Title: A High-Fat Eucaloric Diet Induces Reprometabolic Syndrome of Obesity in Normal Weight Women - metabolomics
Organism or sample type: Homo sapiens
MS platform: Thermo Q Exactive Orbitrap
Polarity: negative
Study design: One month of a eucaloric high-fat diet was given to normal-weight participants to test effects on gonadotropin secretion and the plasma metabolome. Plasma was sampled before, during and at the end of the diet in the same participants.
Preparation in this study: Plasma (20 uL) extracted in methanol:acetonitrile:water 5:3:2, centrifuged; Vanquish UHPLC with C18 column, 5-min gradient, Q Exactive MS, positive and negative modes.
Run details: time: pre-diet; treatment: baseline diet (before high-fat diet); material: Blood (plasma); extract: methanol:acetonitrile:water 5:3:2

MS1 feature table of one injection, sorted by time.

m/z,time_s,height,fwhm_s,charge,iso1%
148.034,210,1.1e5,8,-,-
346.154,210,1.0e5,8,-,-
200.077,210,9.0e4,6,-,-
321.122,210,8.8e4,3,-,-
112.014,210,8.7e4,7,-,-
534.355,210,8.6e4,5,-,-
175.081,210,7.3e4,7,-,-
209.083,210,6.4e4,3,-,-
201.041,210,6.0e4,2,-,-
82.016,210,1.9e5,9,-,-
114.008,210,1.6e5,21,-,-
141.029,210,1.2e5,38,-,-
79.016,210,1.1e5,16,-,-
105.032,210,9.2e4,4,-,-
217.120,210,8.8e4,6,-,-
240.108,210,8.3e4,10,-,-
228.108,210,6.5e4,4,-,-
152.082,211,8.9e4,3,-,-
145.038,211,1.8e5,39,-,-
159.999,212,1.8e5,15,-,-
197.066,212,7.9e4,6,-,-
71.012,212,7.0e4,8,-,-
79.029,212,2.6e5,52,-,-
93.019,212,1.4e5,35,-,-
149.035,212,1.0e5,20,-,-
259.095,212,8.1e4,19,-,-
144.039,212,7.7e4,7,-,-
147.038,212,7.6e4,12,-,-
330.122,212,6.9e4,4,-,-
271.095,212,6.6e4,3,-,-
108.046,212,1.6e5,32,-,-
139.014,213,9.5e4,12,-,-
159.041,213,8.8e4,5,-,-
87.007,213,8.0e4,7,-,-
192.088,213,8.0e4,9,-,-
162.049,213,8.0e4,6,-,-
156.039,213,6.1e4,4,-,-
764.525,213,8.3e4,11,-,-
195.067,213,2.0e5,38,-,-
180.033,213,1.1e5,7,-,-
147.075,213,1.0e5,13,-,-
295.143,213,9.6e4,6,-,-
746.514,213,8.1e4,4,-,-
391.316,213,7.7e4,4,-,-
167.057,213,7.6e4,3,-,-
76.987,213,7.1e4,4,-,-
117.932,213,6.6e4,3,-,-
166.025,214,8.3e4,4,-,-
139.061,214,7.0e4,5,-,-
137.071,214,6.8e4,3,-,-
72.992,214,1.5e5,51,-,-
294.111,214,1.1e5,2,-,-
117.027,214,1.4e5,43,-,-
701.595,214,1.2e5,16,-,-
206.068,214,1.2e5,15,-,-
320.138,214,1.2e5,36,-,-
238.110,214,9.3e4,2,-,-
776.555,214,8.1e4,7,-,-
201.041,214,6.6e4,2,-,-
299.099,214,6.6e4,6,-,-
98.035,215,3.3e5,18,-,-
80.000,215,2.6e5,4,-,-
121.998,215,2.6e5,16,-,-
212.069,215,2.3e5,32,-,-
109.998,215,1.6e5,9,-,-
98.011,215,1.5e5,1,-,-
262.085,215,1.4e5,17,-,-
180.041,215,7.9e4,3,-,-
109.014,216,8.9e4,9,-,-
193.036,216,6.5e4,2,-,-
185.057,216,3.8e5,30,-,-
250.085,216,2.9e5,37,-,-
214.084,216,2.1e5,33,-,-
209.058,216,2.1e5,18,-,-
185.066,216,1.2e5,37,-,-
248.080,216,8.4e4,5,-,-
330.123,216,8.2e4,6,-,-
192.052,216,8.0e4,5,-,-
173.065,217,3.0e5,38,-,-
206.076,217,8.8e4,3,-,-
190.109,217,8.1e4,5,-,-
151.070,217,8.0e4,3,-,-
217.120,217,7.5e4,2,-,-
137.009,217,9.3e4,5,-,-
163.098,217,7.4e4,2,-,-
162.054,217,6.7e4,2,-,-
117.931,218,8.6e4,4,-,-
254.080,218,1.2e5,24,-,-
213.078,218,9.9e4,8,-,-
137.071,218,9.8e4,10,-,-
211.081,218,9.7e4,13,-,-
116.893,218,8.9e4,6,-,-
166.025,218,7.7e4,4,-,-
174.049,218,5.8e4,3,-,-
173.057,219,3.9e5,40,-,-
162.041,219,3.7e5,10,-,-
190.036,219,3.2e5,4,-,-
151.025,219,3.1e5,5,-,-
171.030,219,2.5e5,7,-,-
204.052,219,2.2e5,7,-,-
148.025,219,2.2e5,5,-,-
127.014,219,1.4e5,10,-,-
201.052,219,1.4e5,8,-,-
129.019,219,1.1e5,23,-,-
160.038,219,9.8e4,6,-,-
108.040,219,7.9e4,2,-,-
144.039,219,6.5e4,2,-,-
197.057,219,3.9e5,21,-,-
137.046,219,3.6e5,49,-,-
176.057,219,3.1e5,48,-,-
167.020,219,2.9e5,6,-,-
215.068,219,2.2e5,37,-,-
149.009,219,1.9e5,7,-,-
212.077,219,1.1e5,32,-,-
123.006,219,9.5e4,4,-,-
162.049,219,8.3e4,2,-,-
66.016,219,7.7e4,16,-,-
119.048,219,2.2e5,37,-,-
212.057,219,2.1e5,14,-,-
208.062,219,1.9e5,18,-,-
205.966,219,1.6e5,7,-,-
167.035,219,1.4e5,21,-,-
128.024,219,1.3e5,27,-,-
221.058,219,1.2e5,24,-,-
106.046,219,1.2e5,14,-,-
140.939,219,1.2e5,16,-,-
106.028,219,1.1e5,7,-,-
158.010,219,8.6e4,4,-,-
890.466,219,7.1e4,3,-,-
151.070,220,7.4e4,2,-,-
224.058,220,6.9e4,2,-,-
197.065,220,7.2e4,6,-,-
123.038,220,1.7e5,21,-,-
180.041,220,8.5e4,7,-,-
96.044,220,7.5e4,3,-,-
106.044,221,2.6e5,12,-,-
150.049,221,7.5e4,4,-,-
116.924,221,3.4e5,2,-,-
128.009,221,1.0e5,13,-,-
129.032,221,1.0e5,2,-,-
119.024,221,4.0e5,38,-,-
172.026,221,3.9e5,2,-,-
121.027,221,3.9e5,22,-,-
109.003,221,3.7e5,14,-,-
156.031,221,3.5e5,4,-,-
213.053,221,3.4e5,4,-,-
160.025,221,3.3e5,4,-,-
67.029,221,3.2e5,58,-,-
177.041,221,3.2e5,16,-,-
144.019,221,3.0e5,6,-,-
175.025,221,3.0e5,10,-,-
106.003,221,2.9e5,21,-,-
158.035,221,2.8e5,13,-,-
144.030,221,2.7e5,5,-,-
202.037,221,2.6e5,8,-,-
133.998,221,2.6e5,7,-,-
148.014,221,2.6e5,8,-,-
144.043,221,2.4e5,13,-,-
114.008,221,2.3e5,9,-,-
135.019,221,2.3e5,33,-,-
198.042,221,2.3e5,13,-,-
148.034,221,2.3e5,7,-,-
227.068,221,2.2e5,27,-,-
189.041,221,2.2e5,13,-,-
132.030,221,2.2e5,10,-,-
140.009,221,2.1e5,6,-,-
130.027,221,2.1e5,11,-,-
161.010,221,2.1e5,8,-,-
184.026,221,2.0e5,6,-,-
168.031,221,2.0e5,4,-,-
121.003,221,2.0e5,15,-,-
126.030,221,2.0e5,30,-,-
162.030,221,2.0e5,17,-,-
183.042,221,1.9e5,5,-,-
96.019,221,1.8e5,13,-,-
185.046,221,1.8e5,33,-,-
171.042,221,1.8e5,11,-,-
195.042,221,1.7e5,6,-,-
187.037,221,1.7e5,6,-,-
157.015,221,1.6e5,8,-,-
82.016,221,1.6e5,4,-,-
112.014,221,1.5e5,9,-,-
77.013,221,1.5e5,46,-,-
225.053,221,1.4e5,12,-,-
154.040,221,1.4e5,19,-,-
216.052,221,1.4e5,16,-,-
124.998,221,1.4e5,23,-,-
146.022,221,1.4e5,4,-,-
188.021,221,1.4e5,3,-,-
154.025,221,1.3e5,9,-,-
99.990,221,1.3e5,7,-,-
236.069,221,1.3e5,18,-,-
106.010,221,1.2e5,9,-,-
106.047,221,1.2e5,12,-,-
106.070,221,1.1e5,3,-,-
200.077,221,1.0e5,2,-,-
105.019,221,1.0e5,20,-,-
200.057,222,3.8e5,33,-,-
235.074,222,2.0e5,9,-,-
224.069,222,1.8e5,32,-,-
145.059,222,1.3e5,33,-,-
192.088,222,1.2e5,6,-,-
246.100,222,9.2e4,11,-,-
207.088,222,7.5e4,6,-,-
277.004,222,7.2e4,3,-,-
165.019,222,6.8e4,2,-,-
242.080,222,6.8e4,3,-,-
159.942,222,1.1e5,6,-,-
309.122,222,9.5e4,12,-,-
139.061,222,6.7e4,2,-,-
276.100,222,2.2e5,40,-,-
190.109,222,7.2e4,3,-,-
201.957,223,1.1e5,12,-,-
192.082,223,6.3e4,4,-,-
611.384,223,8.7e4,4,-,-
132.922,224,1.9e5,10,-,-
284.127,224,7.2e4,4,-,-
96.044,224,6.2e4,3,-,-
229.084,224,3.9e5,49,-,-
182.950,224,2.1e5,11,-,-
277.096,224,1.7e5,39,-,-
156.944,224,1.6e5,11,-,-
248.080,224,1.1e5,3,-,-
213.078,224,9.8e4,5,-,-
256.132,224,8.4e4,2,-,-
688.582,224,8.4e4,7,-,-
153.030,224,8.3e4,4,-,-
220.084,224,8.1e4,3,-,-
297.153,224,7.5e4,4,-,-
245.116,224,7.4e4,7,-,-
534.355,224,7.2e4,2,-,-
180.033,224,7.1e4,3,-,-
258.100,224,6.6e4,3,-,-
178.066,224,1.1e5,3,-,-
152.082,224,8.2e4,6,-,-
124.058,224,7.2e4,4,-,-
139.061,224,7.1e4,2,-,-
206.076,224,6.6e4,3,-,-
126.066,224,6.4e4,4,-,-
346.993,225,3.6e5,4,-,-
886.554,225,1.1e5,3,-,-
288.073,225,2.1e5,1,-,-
194.049,225,1.9e5,2,-,-
87.839,225,1.4e5,3,-,-
190.062,225,1.0e5,7,-,-
160.087,225,9.6e4,3,-,-
151.070,225,8.6e4,4,-,-
113.071,225,8.1e4,4,-,-
108.046,225,7.4e4,2,-,-
168.077,225,6.5e4,2,-,-
178.081,225,6.3e4,5,-,-
890.466,225,1.4e5,4,1,88
112.050,225,1.2e5,8,-,-
256.236,225,1.0e5,5,-,-
111.038,225,7.0e4,2,-,-
215.093,226,9.5e4,5,-,-
598.371,226,4.4e4,3,-,-
764.525,226,3.3e5,4,1,55
772.530,226,3.3e5,3,1,52
738.509,226,3.2e5,3,1,46
746.514,226,2.9e5,2,1,37
87.839,226,1.9e5,2,-,-
716.525,226,1.6e5,3,1,43
595.495,226,1.3e5,4,-,-
87.951,226,9.4e4,2,-,-
453.271,226,7.8e4,3,-,-
80.729,226,7.2e4,3,-,-
467.287,226,7.2e4,3,-,-
86.062,226,6.3e4,2,-,-
714.509,226,5.1e4,5,-,-
83.171,226,5.1e4,2,-,-
238.913,226,5.1e4,1,-,-
285.083,226,3.9e5,11,-,-
700.530,226,3.4e5,3,1,40
256.846,226,3.3e5,4,-,-
816.578,226,3.0e5,2,-,-
351.203,226,2.5e5,2,-,-
742.540,226,1.7e5,3,1,45
858.526,226,1.4e5,4,1,45
842.593,226,9.7e4,5,-,-
818.591,226,9.2e4,5,-,-
201.906,226,8.1e4,2,-,-
207.105,226,6.7e4,5,-,-
698.514,226,4.5e4,2,-,-
842.531,226,3.8e4,2,-,-
174.886,227,6.2e4,7,-,-
320.891,227,3.5e4,1,-,-
102.955,227,9.0e4,4,-,-
129.975,227,8.6e4,2,-,-
274.886,227,3.9e4,1,-,-
91.002,227,3.6e5,2,-,-
196.022,227,3.0e5,1,-,-
180.972,227,2.9e5,2,-,-
248.961,227,2.9e5,2,-,-
134.046,227,2.2e5,3,-,-
173.056,227,2.1e5,2,-,-
262.976,227,1.6e5,2,-,-
194.988,227,1.5e5,4,-,-
145.923,227,1.3e5,5,-,-
828.577,227,1.2e5,4,-,-
330.964,227,9.3e4,2,-,-
154.995,227,8.8e4,1,-,-
316.948,227,8.4e4,2,-,-
102.018,227,7.7e4,2,-,-
252.903,227,7.5e4,2,-,-
102.931,227,6.1e4,4,-,-
185.915,227,5.1e4,3,-,-
202.047,227,4.4e4,2,-,-
778.561,228,3.5e5,5,1,47
524.279,228,3.3e5,3,1,31
71.012,228,2.4e5,18,-,-
101.932,228,2.2e5,4,-,-
128.958,228,2.1e5,3,-,-
387.115,228,1.8e5,1,-,-
634.335,228,1.6e5,3,1,34
342.000,228,1.5e5,2,-,-
98.938,228,9.7e4,6,-,-
461.965,228,9.7e4,2,-,-
159.040,228,8.4e4,2,-,-
341.109,228,7.9e4,2,-,-
137.023,228,7.4e4,7,-,-
826.562,228,6.6e4,3,-,-
92.727,228,6.2e4,3,-,-
142.928,228,5.8e4,7,-,-
117.054,228,5.8e4,13,-,-
443.921,228,5.8e4,2,-,-
216.062,228,5.1e4,2,-,-
142.050,228,4.6e4,3,-,-
113.925,228,4.4e4,2,-,-
870.549,228,3.6e4,2,-,-
898.560,228,3.4e4,2,-,-
636.351,228,1.1e5,3,-,-
105.018,228,7.7e4,23,-,-
538.316,228,5.9e4,3,-,-
131.070,228,5.3e4,8,-,-
138.970,228,3.8e4,5,-,-
747.567,228,2.2e5,4,1,46
786.530,228,2.2e5,3,1,45
155.990,228,2.2e5,2,-,-
172.997,228,1.9e5,3,-,-
564.331,228,1.7e5,4,1,34
810.531,228,1.5e5,3,1,53
478.295,228,1.4e5,5,-,-
856.512,228,9.7e4,3,1,66
506.325,228,8.8e4,4,-,-
203.082,228,8.3e4,3,-,-
666.400,228,5.6e4,4,-,-
241.145,228,5.6e4,5,-,-
221.082,228,4.8e4,4,-,-
84.989,228,4.3e4,2,-,-
760.514,228,4.0e4,1,-,-
203.067,228,3.9e4,3,-,-
266.919,228,3.8e4,2,-,-
112.003,228,3.4e4,3,-,-
680.415,228,3.3e4,3,-,-
476.279,229,3.2e5,3,1,27
142.974,229,1.9e5,4,-,-
348.998,229,1.5e5,3,-,-
578.347,229,1.3e5,3,-,-
648.351,229,9.4e4,3,-,-
92.727,229,8.7e4,2,-,-
209.004,229,6.6e4,4,-,-
170.006,229,6.4e4,2,-,-
638.369,229,6.4e4,3,-,-
368.985,229,6.0e4,2,-,-
306.077,229,5.2e4,1,-,-
171.047,229,5.1e4,14,-,-
92.839,229,4.5e4,2,-,-
164.071,229,4.1e4,2,-,-
588.331,229,3.4e5,4,1,36
156.990,229,2.0e5,3,-,-
792.578,229,1.9e5,4,1,51
638.278,229,8.6e4,5,1,41
198.931,229,7.5e4,9,-,-
650.367,229,6.9e4,3,-,-
217.046,229,5.6e4,5,-,-
871.692,229,5.5e4,4,-,-
819.595,229,4.6e4,3,-,-
160.024,229,4.5e4,3,-,-
528.310,229,4.5e4,3,-,-
183.934,229,4.4e4,4,-,-
664.383,229,4.0e4,2,-,-
652.384,229,4.0e4,3,-,-
201.113,229,3.6e4,2,-,-
602.347,229,3.4e5,3,1,35
272.884,229,3.2e5,3,-,-
761.583,229,2.3e5,3,1,41
192.911,229,2.1e5,3,-,-
156.944,229,1.5e5,4,-,-
221.121,229,1.5e5,15,-,-
817.581,229,1.4e5,5,-,-
480.310,229,1.1e5,5,-,-
241.092,229,1.0e5,5,-,-
115.002,229,7.3e4,5,-,-
273.884,229,6.4e4,3,-,-
114.948,229,5.7e4,5,-,-
640.294,229,5.7e4,6,-,-
116.941,229,5.3e4,6,-,-
176.894,229,4.6e4,2,-,-
552.331,229,4.4e4,4,-,-
